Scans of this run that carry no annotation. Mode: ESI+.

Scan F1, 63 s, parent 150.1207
[94.0648, 9], [105.0578, 14], [116.0571, 17], [120.0811, 30], [134.0948, 43], [134.9408, 12], [135.1033, 100], [135.1535, 5],
[136.1066, 18], [148.1079, 13], [150.1234, 24]

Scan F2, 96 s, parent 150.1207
[64.0451, 4], [104.0085, 18], [107.0735, 14], [108.0797, 16], [118.0637, 9], [119.9046, 10], [120.0799, 8], [134.0960, 56],
[135.1042, 100], [136.1052, 7], [137.1109, 9], [148.1199, 11]

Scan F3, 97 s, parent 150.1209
[94.0609, 15], [106.0676, 12], [107.0478, 14], [107.0725, 7], [107.0890, 14], [116.9270, 13], [118.0638, 10], [120.0835, 26],
[132.0870, 9], [134.0968, 57], [134.9422, 15], [135.1033, 100], [136.1067, 44], [148.1079, 6]

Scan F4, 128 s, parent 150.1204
[90.9735, 10], [105.0681, 13], [115.0495, 13], [116.9357, 12], [120.0727, 9], [134.0933, 46], [135.0079, 9], [135.1025, 100],
[136.1100, 27], [137.1111, 11]

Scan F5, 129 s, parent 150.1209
[104.0182, 14], [104.0486, 17], [107.0727, 5], [108.0759, 15], [116.9315, 10], [120.0789, 29], [121.0802, 12], [134.0970, 75],
[134.1607, 4], [135.1024, 100], [136.1093, 17], [136.9365, 14]

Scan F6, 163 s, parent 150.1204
[94.0661, 14], [96.0733, 12], [107.0727, 16], [108.0779, 14], [118.0683, 15], [120.0801, 38], [121.0779, 12], [132.0757, 10],
[133.9857, 11], [134.0546, 10], [134.0955, 64], [135.1032, 100], [136.1077, 20], [150.1239, 11]

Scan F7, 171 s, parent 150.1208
[93.0697, 5], [94.0671, 4], [103.0522, 8], [105.0579, 4], [106.0642, 3], [120.0799, 27], [121.0868, 22], [122.0962, 6],
[134.0953, 34], [134.9363, 4], [135.1038, 100], [136.1077, 11], [144.0002, 4], [148.1105, 4]

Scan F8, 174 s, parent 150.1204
[88.9239, 3], [106.0629, 4], [107.0757, 4], [116.9294, 4], [119.0479, 4], [119.0696, 5], [120.0814, 28], [121.0299, 3],
[121.0918, 4], [122.0985, 4], [134.0953, 64], [135.1033, 100], [136.1061, 22], [146.0952, 4]

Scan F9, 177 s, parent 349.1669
[97.9649, 61], [124.9650, 72], [152.9425, 100], [167.8522, 52], [189.9324, 63], [190.9623, 99], [216.0477, 59], [229.8943, 71],
[235.0985, 60], [264.0848, 60], [280.9032, 53], [285.9658, 95], [291.0804, 63], [317.9542, 85]

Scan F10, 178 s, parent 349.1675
[123.0415, 97], [136.1203, 62], [143.0775, 81], [158.9291, 74], [165.9677, 77], [167.9916, 100], [180.1014, 82], [195.8807, 63],
[199.0636, 81], [229.0714, 85], [230.9034, 78], [265.9445, 85], [298.9080, 63], [345.8813, 69]

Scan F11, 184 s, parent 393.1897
[88.1222, 64], [121.0668, 66], [137.0946, 53], [140.1382, 79], [144.9760, 51], [195.0928, 51], [196.1143, 69], [199.9089, 64],
[243.9654, 55], [249.9734, 49], [260.9243, 100], [278.0381, 77], [297.2168, 84], [310.1558, 77]

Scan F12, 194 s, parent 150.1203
[103.0565, 7], [104.0527, 6], [107.0766, 6], [116.9293, 8], [120.0803, 29], [122.0958, 7], [132.0803, 6], [134.0953, 57],
[134.1353, 6], [135.1034, 100], [135.8626, 6], [136.1075, 19], [141.0210, 7], [145.0841, 7]

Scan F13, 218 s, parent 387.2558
[112.9882, 6], [141.0233, 8], [152.8883, 6], [158.9516, 7], [178.1203, 26], [184.1513, 8], [193.0885, 9], [196.1278, 15],
[197.1387, 9], [205.1303, 100], [206.1323, 6], [226.8896, 8], [265.9151, 7], [301.1000, 7]

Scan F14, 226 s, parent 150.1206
[91.0570, 5], [93.0655, 4], [95.0189, 4], [103.0562, 5], [106.0662, 4], [107.0722, 9], [118.0682, 5], [120.0806, 21],
[121.0843, 6], [122.0944, 5], [134.0959, 56], [134.9408, 4], [135.1033, 100], [136.1046, 11]

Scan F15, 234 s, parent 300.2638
[123.0831, 13], [140.1425, 100], [151.1116, 24], [171.1207, 16], [179.1061, 12], [208.1661, 16], [230.9361, 12], [235.1621, 12],
[244.9517, 12], [251.0253, 12], [260.9596, 16], [261.1664, 12], [263.7313, 61], [264.2296, 13]

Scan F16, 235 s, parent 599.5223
[140.1378, 71], [181.1119, 100], [253.1297, 65], [321.2766, 68], [334.8803, 65], [350.8877, 85], [377.9096, 57], [415.0990, 66],
[421.1544, 85], [434.9103, 69], [461.4226, 82], [472.4859, 65], [481.8456, 59], [536.8467, 69]

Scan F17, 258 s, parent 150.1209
[57.0067, 4], [91.0552, 5], [94.0573, 5], [106.0628, 4], [107.0744, 8], [108.0738, 4], [119.0676, 4], [120.0804, 22],
[121.0779, 3], [122.0973, 4], [133.0841, 3], [134.0956, 57], [135.1037, 100], [136.1058, 28]

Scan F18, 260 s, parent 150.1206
[93.0524, 5], [94.0726, 5], [103.0517, 5], [104.0526, 4], [106.0647, 11], [107.0674, 4], [117.0563, 5], [118.0649, 9],
[120.0804, 24], [121.0875, 8], [134.0950, 50], [135.1038, 100], [136.1060, 8], [148.1129, 4]

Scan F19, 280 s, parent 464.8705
[158.0808, 5], [210.1332, 5], [227.1407, 9], [228.1468, 6], [243.1701, 6], [302.1768, 4], [319.2404, 10], [337.2512, 42],
[338.2549, 13], [412.2841, 100], [413.2872, 23], [414.2885, 6], [430.2969, 21], [431.3007, 7]

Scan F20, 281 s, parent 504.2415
[105.0703, 50], [149.0981, 50], [183.1026, 44], [337.2548, 44], [361.0985, 69], [368.1440, 66], [404.7891, 49], [412.2831, 50],
[421.2538, 43], [431.8665, 44], [450.2644, 83], [457.4338, 49], [469.2442, 44], [486.2482, 100]

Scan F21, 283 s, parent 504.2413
[137.0928, 80], [197.0443, 85], [216.0306, 82], [250.9382, 71], [284.8636, 76], [285.1055, 70], [288.1007, 71], [309.9013, 72],
[346.9413, 70], [391.0382, 80], [412.2188, 77], [415.1941, 80], [461.8675, 79], [502.4590, 100]

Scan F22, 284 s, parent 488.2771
[125.0965, 34], [145.0603, 35], [232.9676, 38], [274.9250, 32], [360.7015, 35], [365.3808, 35], [377.2303, 37], [413.2655, 100],
[414.2696, 51], [427.8394, 31], [452.2641, 31], [470.2880, 54], [471.2801, 35], [476.3281, 55]

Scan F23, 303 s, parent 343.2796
[123.0789, 16], [159.0269, 13], [173.9923, 16], [183.0376, 14], [184.9489, 15], [193.1272, 15], [206.9256, 15], [210.0174, 14],
[240.2326, 100], [240.8640, 14], [241.2316, 24], [290.9139, 18], [296.1443, 16], [341.2442, 17]

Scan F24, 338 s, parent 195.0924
[61.9571, 20], [94.0360, 18], [95.0495, 61], [97.9879, 19], [105.0029, 17], [113.9444, 18], [121.0291, 100], [122.0282, 19],
[128.9587, 20], [149.0593, 36], [150.9603, 22], [156.9625, 19], [167.0693, 20], [191.0008, 16]

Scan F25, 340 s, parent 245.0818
[107.0864, 14], [108.0905, 14], [110.9734, 20], [112.9906, 14], [135.0793, 100], [136.9879, 16], [140.9847, 23], [142.0477, 15],
[152.9895, 18], [155.0023, 24], [174.9732, 15], [177.0988, 16], [183.0649, 16], [235.0616, 16]

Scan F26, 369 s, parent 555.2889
[120.9649, 4], [177.0262, 6], [196.1344, 3], [233.0899, 25], [233.1347, 4], [234.0875, 6], [289.1530, 100], [290.1565, 23],
[291.1703, 4], [307.1624, 12], [308.1428, 3], [308.1736, 5], [328.8703, 3], [495.2459, 3]

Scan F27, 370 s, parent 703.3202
[107.9752, 12], [265.9643, 9], [287.1925, 9], [288.9253, 8], [289.1588, 8], [290.1512, 8], [353.1443, 10], [434.2597, 8],
[437.1917, 100], [438.1945, 20], [439.2054, 15], [439.2681, 9], [440.9382, 8], [523.9146, 8]

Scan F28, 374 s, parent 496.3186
[104.1061, 18], [107.9693, 4], [125.0014, 4], [137.0971, 4], [184.0719, 100], [185.0771, 14], [199.0406, 4], [258.1096, 4],
[266.1423, 5], [313.2753, 10], [323.1778, 4], [436.2527, 4], [437.2509, 4], [478.3264, 9]

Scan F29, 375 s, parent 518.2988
[104.1079, 40], [105.1110, 18], [115.0752, 21], [146.9791, 20], [207.1348, 21], [251.1332, 48], [258.9323, 18], [283.0320, 17],
[337.2526, 21], [376.8898, 18], [459.2494, 100], [460.1872, 17], [460.2508, 40], [481.3270, 18]

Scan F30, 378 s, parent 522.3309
[110.1022, 14], [163.0649, 14], [165.0532, 13], [183.9809, 15], [184.0710, 100], [185.0729, 15], [304.8790, 13], [308.1856, 13],
[319.2644, 13], [388.8789, 18], [479.1191, 13], [484.2524, 16], [519.3130, 14], [520.4928, 13]

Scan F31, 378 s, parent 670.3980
[164.0754, 18], [184.0727, 100], [185.0731, 22], [200.9626, 18], [226.9492, 34], [262.9271, 18], [339.2979, 20], [357.1448, 17],
[366.8800, 22], [389.2322, 22], [395.1599, 25], [454.8480, 20], [470.8564, 19], [482.3687, 18]

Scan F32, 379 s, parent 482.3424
[104.1067, 100], [105.1132, 23], [109.0337, 10], [125.0014, 10], [184.0718, 40], [185.0137, 9], [186.0764, 12], [214.9781, 9],
[260.8698, 9], [290.9374, 9], [297.9380, 10], [350.7091, 10], [356.2806, 10], [464.3413, 13]

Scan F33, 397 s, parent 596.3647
[107.9661, 15], [130.9847, 14], [150.0325, 19], [184.0719, 100], [185.0744, 18], [186.0748, 28], [191.1079, 18], [227.1774, 16],
[276.9311, 15], [309.8723, 14], [392.8774, 17], [464.1229, 15], [494.3639, 18], [577.1356, 16]

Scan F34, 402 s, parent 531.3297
[184.0719, 81], [195.0155, 92], [200.9491, 97], [233.1225, 100], [243.1182, 79], [261.1340, 95], [296.2063, 95], [331.2239, 90],
[338.9910, 79], [362.8666, 87], [365.1334, 81], [416.2851, 85], [529.2439, 98], [529.3126, 85]

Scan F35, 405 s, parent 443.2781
[127.0697, 100], [170.9062, 65], [209.0758, 65], [235.0927, 62], [242.9228, 85], [264.9040, 73], [267.1210, 54], [306.2089, 58],
[317.3198, 74], [319.1908, 59], [340.2382, 73], [341.2338, 51], [379.2585, 57], [441.2600, 57]

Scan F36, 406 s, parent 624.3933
[184.0718, 100], [185.0769, 21], [226.9523, 10], [264.9297, 11], [289.9171, 10], [326.8700, 10], [380.1462, 10], [396.8956, 10],
[408.9074, 10], [423.2410, 10], [443.1680, 12], [530.8061, 10], [538.1539, 10], [622.8343, 9]

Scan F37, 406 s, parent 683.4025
[212.1312, 75], [223.0511, 79], [226.9480, 97], [260.9313, 77], [310.9281, 83], [373.1246, 77], [410.8696, 75], [416.8820, 75],
[527.2996, 82], [529.1521, 75], [561.2638, 92], [592.8522, 100], [634.3503, 79], [680.3841, 83]

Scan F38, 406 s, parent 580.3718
[146.9817, 9], [179.0692, 8], [184.0731, 100], [185.0772, 11], [220.9339, 10], [245.0801, 11], [288.9284, 10], [301.1375, 37],
[303.1517, 17], [305.1648, 8], [335.2127, 9], [364.8367, 10], [419.3114, 8], [462.2602, 9]

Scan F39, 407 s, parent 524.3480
[90.9755, 13], [104.1072, 43], [105.1090, 12], [123.1143, 12], [124.9986, 40], [155.0096, 13], [184.0739, 100], [185.0807, 13],
[242.0487, 14], [249.1062, 13], [254.8971, 15], [341.3023, 24], [368.9040, 13], [506.3608, 17]

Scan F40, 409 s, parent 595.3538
[163.0654, 74], [184.0741, 100], [186.0714, 75], [192.9450, 80], [224.0927, 84], [237.1416, 79], [241.0745, 77], [265.1372, 97],
[301.1395, 90], [304.9147, 97], [410.2489, 98], [412.3397, 84], [581.7693, 84], [593.3421, 88]

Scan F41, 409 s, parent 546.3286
[104.1063, 32], [146.9802, 16], [263.0963, 19], [265.2766, 23], [270.3104, 25], [291.2336, 18], [341.3059, 34], [342.3027, 16],
[359.2553, 18], [462.2606, 19], [487.2797, 100], [488.2853, 42], [529.3127, 18], [532.3317, 17]

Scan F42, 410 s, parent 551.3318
[116.0724, 100], [125.9416, 92], [131.0510, 75], [171.0623, 79], [207.9981, 85], [228.9030, 84], [246.8595, 79], [262.9207, 73],
[377.2150, 70], [419.2019, 71], [481.2927, 82], [491.3238, 78], [539.2030, 68], [549.3907, 81]

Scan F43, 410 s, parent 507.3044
[107.9685, 75], [141.1465, 80], [155.0717, 86], [158.9644, 69], [166.0627, 97], [200.0982, 87], [243.0935, 100], [311.2023, 75],
[337.2494, 78], [391.2702, 91], [393.3081, 69], [399.2427, 80], [476.5454, 77], [496.8329, 83]

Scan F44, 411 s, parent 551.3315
[169.1705, 79], [198.0544, 74], [262.9241, 100], [266.8745, 67], [280.1842, 63], [298.9262, 89], [323.2543, 74], [326.8712, 64],
[330.9099, 86], [333.2346, 61], [418.3598, 68], [441.1901, 65], [454.1846, 85], [518.3143, 63]

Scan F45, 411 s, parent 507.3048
[104.1079, 84], [171.0992, 95], [184.0711, 81], [253.0616, 76], [261.1380, 76], [265.9455, 77], [271.1669, 71], [291.2004, 100],
[304.9329, 89], [339.8977, 100], [396.9485, 77], [417.2696, 76], [430.3181, 84], [502.5105, 74]

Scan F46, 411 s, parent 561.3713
[124.0794, 81], [135.0733, 64], [139.0879, 66], [180.0539, 76], [181.1130, 66], [195.0967, 64], [220.9376, 74], [226.1747, 64],
[288.9275, 100], [289.1460, 68], [296.2004, 63], [434.8631, 64], [495.1231, 69], [519.4159, 69]

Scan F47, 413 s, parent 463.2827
[151.1173, 100], [156.0747, 78], [166.0629, 97], [181.0806, 85], [199.0929, 92], [220.9285, 71], [243.1124, 71], [249.2513, 75],
[309.8699, 69], [315.8612, 75], [335.2207, 71], [337.1617, 89], [415.1781, 78], [461.3204, 72]

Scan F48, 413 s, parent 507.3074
[147.9415, 88], [192.9425, 92], [200.1096, 91], [207.1353, 91], [220.9285, 91], [236.1317, 88], [273.1266, 91], [288.9257, 91],
[351.1877, 89], [401.3137, 89], [435.8467, 89], [441.0934, 100], [446.2957, 98], [505.3617, 97]

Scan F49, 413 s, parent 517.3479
[158.9671, 67], [184.0790, 64], [226.9563, 71], [232.9740, 70], [234.9283, 99], [236.0950, 60], [255.1202, 70], [328.8636, 100],
[331.2607, 60], [352.9017, 68], [362.9128, 78], [370.9221, 60], [414.3229, 59], [414.8334, 67]

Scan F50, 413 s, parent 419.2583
[109.1048, 100], [155.0656, 76], [233.1533, 92], [293.1350, 83], [311.0762, 100], [334.2121, 65], [346.1931, 46], [357.2067, 52],
[359.2445, 67], [360.2675, 49], [363.1934, 57], [401.2299, 52], [405.4667, 63], [417.3219, 56]

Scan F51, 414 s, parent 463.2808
[107.9669, 64], [121.0562, 65], [122.0963, 69], [123.0813, 84], [183.0972, 71], [187.0935, 76], [190.9212, 84], [242.9166, 100],
[266.1817, 71], [273.1722, 87], [277.2132, 84], [319.2263, 61], [405.2216, 65], [407.2593, 67]

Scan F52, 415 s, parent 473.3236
[135.0012, 75], [253.1432, 78], [262.9220, 70], [267.1079, 76], [285.9122, 82], [323.6937, 79], [331.2312, 76], [339.1707, 100],
[344.8903, 87], [362.9767, 78], [375.2499, 72], [389.2648, 76], [397.0148, 69], [418.2935, 84]

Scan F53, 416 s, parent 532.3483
[104.1074, 21], [146.9783, 9], [184.0733, 9], [205.1975, 8], [282.1389, 8], [302.0613, 7], [328.9352, 9], [405.2536, 8],
[419.2261, 8], [429.2863, 8], [473.2993, 100], [473.3619, 9], [474.3001, 27], [475.3053, 16]

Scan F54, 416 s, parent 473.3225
[155.0344, 84], [163.1061, 81], [164.9208, 77], [198.0874, 86], [238.9655, 100], [239.1778, 84], [249.0404, 84], [296.0625, 84],
[301.1454, 87], [329.7297, 95], [363.3217, 76], [417.2643, 89], [465.3550, 82], [471.2898, 94]

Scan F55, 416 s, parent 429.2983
[158.9618, 33], [177.0855, 31], [179.0720, 40], [197.0775, 44], [210.1735, 44], [226.9559, 48], [243.8697, 31], [270.1151, 34],
[311.2971, 100], [312.2984, 30], [322.9850, 48], [325.3356, 52], [330.2395, 39], [354.8704, 44]

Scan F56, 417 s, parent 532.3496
[91.0533, 4], [104.1071, 22], [105.1120, 5], [128.9497, 5], [146.9795, 5], [154.0052, 5], [262.9193, 6], [430.2837, 5],
[454.2594, 4], [455.2950, 6], [473.3011, 100], [473.4294, 6], [474.3036, 30], [475.3114, 8]

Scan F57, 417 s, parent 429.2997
[107.9601, 58], [120.0837, 56], [162.9104, 47], [173.1299, 41], [188.9217, 41], [192.9393, 42], [233.1193, 48], [250.1093, 41],
[309.0395, 50], [311.2960, 100], [312.2947, 54], [387.2999, 40], [427.2013, 61], [427.2654, 44]

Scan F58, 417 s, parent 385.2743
[109.1004, 81], [111.0484, 100], [133.1002, 90], [150.0960, 70], [155.9675, 62], [157.0106, 61], [181.9892, 65], [188.9190, 75],
[208.8886, 75], [210.9820, 59], [216.0010, 83], [262.8799, 91], [367.3347, 61], [369.2787, 67]

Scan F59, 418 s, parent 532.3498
[104.1071, 12], [194.9348, 8], [232.0207, 9], [262.0191, 7], [262.9265, 7], [265.1014, 7], [305.1370, 8], [329.8886, 7],
[398.8726, 8], [429.2811, 7], [436.3030, 7], [471.2810, 8], [473.3032, 100], [474.3000, 18]

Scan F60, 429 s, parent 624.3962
[104.1093, 6], [119.0888, 4], [124.9993, 4], [179.0662, 4], [184.0719, 100], [185.0735, 16], [268.9643, 5], [328.1876, 4],
[334.8950, 4], [346.9140, 4], [375.9740, 4], [398.8915, 4], [579.2790, 4], [622.0355, 4]

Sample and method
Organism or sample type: Acropora yongei
Acquired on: maXis
Extract: 70% methanol
Material: coral tissue extract
Method: C18 UPLC, positive ESI, maXis Q-TOF
Project: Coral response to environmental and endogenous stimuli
